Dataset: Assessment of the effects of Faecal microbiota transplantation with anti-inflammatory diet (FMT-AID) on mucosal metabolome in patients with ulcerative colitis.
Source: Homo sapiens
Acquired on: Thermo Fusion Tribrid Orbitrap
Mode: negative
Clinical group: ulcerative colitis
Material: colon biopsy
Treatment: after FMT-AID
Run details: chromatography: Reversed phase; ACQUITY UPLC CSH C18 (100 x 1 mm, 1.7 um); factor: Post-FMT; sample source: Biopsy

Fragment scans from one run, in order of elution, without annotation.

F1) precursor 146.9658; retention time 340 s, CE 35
61.9880, int 100
100.9255, int 6
100.9331, int 4
102.9315, int 18
102.9375, int 6
102.9485, int 4
127.0142, int 4
146.9655, int 7

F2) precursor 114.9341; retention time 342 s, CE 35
89.1184, int 9
93.0856, int 8
97.9310, int 100
114.9337, int 93

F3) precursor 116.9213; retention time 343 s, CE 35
99.9255, int 100

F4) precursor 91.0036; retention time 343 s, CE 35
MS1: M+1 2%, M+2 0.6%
51.5267, int 91
56.6505, int 95
70.0485, int 80
71.8864, int 88
73.7533, int 84
75.6380, int 100
88.4010, int 99

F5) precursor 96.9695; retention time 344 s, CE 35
78.9587, int 100
79.9570, int 99

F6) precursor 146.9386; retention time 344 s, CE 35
61.9880, int 100
100.9255, int 5
100.9332, int 5
102.9317, int 22
102.9374, int 5

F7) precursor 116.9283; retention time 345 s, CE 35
99.9255, int 100
116.9282, int 93

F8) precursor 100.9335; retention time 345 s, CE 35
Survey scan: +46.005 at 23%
50.7140, int 87
66.3149, int 83
67.0513, int 92
72.2104, int 86
76.0963, int 79
76.3936, int 100
92.9757, int 93

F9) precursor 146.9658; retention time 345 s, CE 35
61.9880, int 100
100.9329, int 4
102.9316, int 16
102.9375, int 6
146.9652, int 5

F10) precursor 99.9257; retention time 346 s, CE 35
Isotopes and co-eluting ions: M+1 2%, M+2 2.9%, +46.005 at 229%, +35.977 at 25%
68.7709, int 10
90.6383, int 13
99.9255, int 100

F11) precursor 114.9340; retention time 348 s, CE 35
52.8111, int 8
83.0033, int 7
90.2591, int 7
97.9311, int 100
114.9337, int 90

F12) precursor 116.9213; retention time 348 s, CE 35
99.9255, int 100

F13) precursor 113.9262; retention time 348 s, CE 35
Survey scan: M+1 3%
52.4351, int 20
62.5302, int 22
73.2261, int 23
84.4684, int 21
97.9309, int 100
101.1134, int 21
113.9256, int 68

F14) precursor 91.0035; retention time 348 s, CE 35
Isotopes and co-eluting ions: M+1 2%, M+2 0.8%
50.1786, int 81
51.4128, int 83
53.6699, int 81
64.5393, int 80
64.8882, int 74
65.8534, int 80
70.5854, int 78
71.6076, int 78
71.8904, int 100
76.2444, int 84
78.5894, int 80
83.0931, int 77
84.3165, int 76
87.8604, int 82

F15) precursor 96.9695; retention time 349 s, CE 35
78.9587, int 100
79.9570, int 92

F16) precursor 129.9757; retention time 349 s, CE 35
59.9269, int 8
61.9880, int 100
79.9920, int 8
88.0400, int 23
94.1310, int 8
97.9307, int 9

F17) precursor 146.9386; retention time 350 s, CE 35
61.9880, int 100
84.9305, int 4
94.9433, int 5
100.9255, int 9
100.9332, int 5
102.9316, int 25
102.9372, int 4

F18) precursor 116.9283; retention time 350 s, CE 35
99.9254, int 100
116.9281, int 88

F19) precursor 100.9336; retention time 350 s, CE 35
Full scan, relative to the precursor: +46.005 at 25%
50.4029, int 84
54.8577, int 94
61.0542, int 90
67.9302, int 100
79.2227, int 95
88.1405, int 83

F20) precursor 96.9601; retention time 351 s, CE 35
78.9587, int 43
79.9570, int 36
96.9598, int 100

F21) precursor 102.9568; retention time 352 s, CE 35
58.5065, int 100
58.9658, int 71
72.4882, int 83
79.0674, int 86

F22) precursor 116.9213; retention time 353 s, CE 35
99.9254, int 100
100.9256, int 4

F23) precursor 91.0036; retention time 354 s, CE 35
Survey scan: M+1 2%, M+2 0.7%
58.4187, int 90
81.2231, int 100
88.7809, int 83

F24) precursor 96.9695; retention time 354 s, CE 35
78.9587, int 100
79.9570, int 82

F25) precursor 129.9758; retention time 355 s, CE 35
57.0852, int 7
60.0846, int 6
61.9880, int 100
66.0605, int 7
68.0449, int 7
85.9509, int 7
87.9187, int 6
88.0400, int 15
97.9310, int 8
107.9803, int 9
112.0609, int 6

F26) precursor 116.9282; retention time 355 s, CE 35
99.9254, int 100
116.9281, int 90

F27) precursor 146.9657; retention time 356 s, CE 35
61.9880, int 100
100.9329, int 6
102.9317, int 24
102.9375, int 6
146.9652, int 6

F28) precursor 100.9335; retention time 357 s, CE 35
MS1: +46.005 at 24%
50.4238, int 75
55.8806, int 77
56.3313, int 71
56.3411, int 80
63.5680, int 82
64.0865, int 75
64.6428, int 90
83.9305, int 100

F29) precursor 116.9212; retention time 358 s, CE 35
99.9255, int 100

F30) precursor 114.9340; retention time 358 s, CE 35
63.0634, int 8
97.9310, int 100
114.9337, int 94

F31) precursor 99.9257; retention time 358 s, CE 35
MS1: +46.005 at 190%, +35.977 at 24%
53.4460, int 11
54.4583, int 12
54.5054, int 11
68.2689, int 13
75.3169, int 11
77.6300, int 13
97.8198, int 13
99.9253, int 100

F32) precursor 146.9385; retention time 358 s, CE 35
61.9880, int 100
100.9254, int 5
100.9331, int 4
102.9317, int 22
102.9375, int 5

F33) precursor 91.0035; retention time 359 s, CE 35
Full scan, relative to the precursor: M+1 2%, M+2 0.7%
50.6650, int 82
51.0959, int 83
56.7311, int 85
63.9941, int 74
64.5970, int 92
67.7051, int 100

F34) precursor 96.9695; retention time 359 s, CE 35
78.9587, int 100
79.9570, int 93

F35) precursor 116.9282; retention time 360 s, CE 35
99.9254, int 100
116.9281, int 87

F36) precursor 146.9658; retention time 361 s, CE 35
61.9880, int 100
100.9255, int 4
100.9331, int 6
102.9316, int 18
102.9376, int 4

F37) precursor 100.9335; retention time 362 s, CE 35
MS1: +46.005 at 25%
50.6343, int 88
69.2356, int 90
73.8681, int 100

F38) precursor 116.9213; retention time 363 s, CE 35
99.9254, int 100

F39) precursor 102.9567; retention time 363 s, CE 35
57.1316, int 76
59.6744, int 80
59.7626, int 72
61.1397, int 90
65.2194, int 77
66.3973, int 85
73.2104, int 93
78.3297, int 79
78.3324, int 75
83.2864, int 100
86.1180, int 86

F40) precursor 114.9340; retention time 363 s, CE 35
61.0876, int 9
69.9109, int 6
94.0148, int 8
97.9310, int 100
99.0769, int 8
113.0373, int 8
114.9337, int 79

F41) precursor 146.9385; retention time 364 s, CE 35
61.9880, int 100
100.9253, int 4
102.9315, int 20
102.9374, int 4

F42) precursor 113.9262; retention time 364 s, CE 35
55.9646, int 21
97.9311, int 100
103.8669, int 20
113.9258, int 68

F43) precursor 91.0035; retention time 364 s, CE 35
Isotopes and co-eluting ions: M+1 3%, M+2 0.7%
54.0996, int 74
60.8434, int 87
67.4325, int 80
74.6167, int 100
87.2719, int 73
87.3237, int 90

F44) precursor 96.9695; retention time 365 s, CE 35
78.9587, int 100
79.9570, int 93

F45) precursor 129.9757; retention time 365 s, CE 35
51.1894, int 7
52.2768, int 6
56.5993, int 7
58.9066, int 6
61.2452, int 6
61.9880, int 100
88.0400, int 17
90.1490, int 6
115.4718, int 6

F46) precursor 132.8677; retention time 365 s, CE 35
99.9252, int 15
100.9333, int 67
102.9315, int 11
102.9375, int 6
115.9203, int 100
132.8676, int 37

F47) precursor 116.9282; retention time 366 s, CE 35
99.9254, int 100
100.9255, int 4
116.9281, int 84

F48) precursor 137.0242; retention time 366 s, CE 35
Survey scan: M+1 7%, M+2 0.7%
93.0341, int 100
137.0240, int 7

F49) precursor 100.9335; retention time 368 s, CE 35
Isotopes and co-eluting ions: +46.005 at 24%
55.6436, int 91
55.8200, int 82
55.8251, int 90
60.2649, int 99
61.3686, int 87
67.1308, int 100
75.9944, int 82
76.2536, int 94
78.2575, int 90
79.6887, int 83

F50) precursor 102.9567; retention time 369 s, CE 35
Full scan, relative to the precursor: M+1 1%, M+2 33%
59.5484, int 76
62.6222, int 71
63.7375, int 86
64.0964, int 100
66.8618, int 74
68.3133, int 74
80.4021, int 91

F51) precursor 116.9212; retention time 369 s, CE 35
99.9254, int 100

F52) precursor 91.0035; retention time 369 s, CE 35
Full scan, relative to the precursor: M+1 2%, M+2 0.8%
65.7233, int 100
67.0128, int 96
79.5277, int 93

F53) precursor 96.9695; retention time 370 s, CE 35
78.9587, int 100
79.9570, int 84

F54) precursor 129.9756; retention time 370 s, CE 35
54.5140, int 7
54.7391, int 7
61.9880, int 100
70.5819, int 6
79.8577, int 7
88.0400, int 15
88.1623, int 6
101.8448, int 7
110.3774, int 7
115.0793, int 7
116.2303, int 6
116.7761, int 6
124.3673, int 8
126.4082, int 7

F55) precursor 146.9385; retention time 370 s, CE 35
61.9880, int 100
89.0238, int 4
102.9317, int 18

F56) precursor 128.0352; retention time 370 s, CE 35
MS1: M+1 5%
68.2005, int 32
93.9353, int 31
114.3853, int 36
118.2560, int 30
125.1450, int 36
128.0347, int 100

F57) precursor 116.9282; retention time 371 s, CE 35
99.9254, int 100
100.9255, int 4
116.9281, int 90

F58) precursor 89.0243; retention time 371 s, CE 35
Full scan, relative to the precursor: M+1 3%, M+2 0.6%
78.7453, int 3
89.0241, int 100

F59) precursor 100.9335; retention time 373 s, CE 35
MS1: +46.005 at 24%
54.5194, int 85
54.5340, int 81
55.1300, int 88
59.1615, int 90
77.9370, int 84
84.7452, int 100
93.3946, int 84
100.9331, int 90

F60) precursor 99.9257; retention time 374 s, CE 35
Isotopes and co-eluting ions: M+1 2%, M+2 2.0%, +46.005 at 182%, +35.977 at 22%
66.0922, int 12
67.8791, int 12
99.9254, int 100

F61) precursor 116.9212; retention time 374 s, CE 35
99.9254, int 100

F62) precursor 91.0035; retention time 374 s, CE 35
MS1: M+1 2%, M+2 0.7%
50.2645, int 75
50.4846, int 79
50.7800, int 100
52.0038, int 93
52.3793, int 81
55.7138, int 98
80.4712, int 80
81.9957, int 88

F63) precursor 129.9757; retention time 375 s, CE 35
58.3165, int 8
61.9880, int 100
62.0825, int 7
66.5573, int 7
74.7423, int 8
86.6246, int 7
88.0400, int 17

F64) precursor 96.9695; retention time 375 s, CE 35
78.9587, int 99
79.9570, int 100

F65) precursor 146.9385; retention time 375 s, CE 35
61.9880, int 100
90.0334, int 4
100.9255, int 7
102.9316, int 18
102.9376, int 6
109.8966, int 4

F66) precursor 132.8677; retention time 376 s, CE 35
59.0726, int 4
78.9587, int 9
96.9693, int 6
99.9252, int 17
100.9333, int 53
102.9315, int 17
111.9681, int 4
115.9203, int 100
132.8674, int 41

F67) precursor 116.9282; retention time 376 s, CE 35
99.9255, int 89
116.9281, int 100

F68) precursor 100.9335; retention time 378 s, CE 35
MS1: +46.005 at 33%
57.9020, int 89
66.4293, int 100
73.1858, int 87
73.4925, int 77
74.3793, int 99
78.3371, int 89
81.4549, int 94
88.5355, int 89

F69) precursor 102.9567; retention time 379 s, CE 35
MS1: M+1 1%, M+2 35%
56.7933, int 85
64.6713, int 82
68.0763, int 84
68.7571, int 78
71.3272, int 91
74.9613, int 99
78.6223, int 83
78.6838, int 87
81.4355, int 94
82.6239, int 100
93.3587, int 78
98.6434, int 78

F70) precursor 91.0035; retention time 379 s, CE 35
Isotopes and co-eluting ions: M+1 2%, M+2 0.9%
51.6752, int 77
53.2641, int 86
81.1953, int 88
83.0980, int 100

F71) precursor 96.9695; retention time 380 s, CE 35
78.9587, int 100
79.9570, int 90

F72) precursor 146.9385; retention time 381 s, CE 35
50.0079, int 5
53.8918, int 5
61.9880, int 100
77.9141, int 5
84.9304, int 4
85.9285, int 5
89.0240, int 9
102.9317, int 32
102.9373, int 5
112.9688, int 5

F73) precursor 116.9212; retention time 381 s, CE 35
99.9255, int 100

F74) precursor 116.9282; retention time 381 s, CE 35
99.9254, int 86
116.9281, int 100
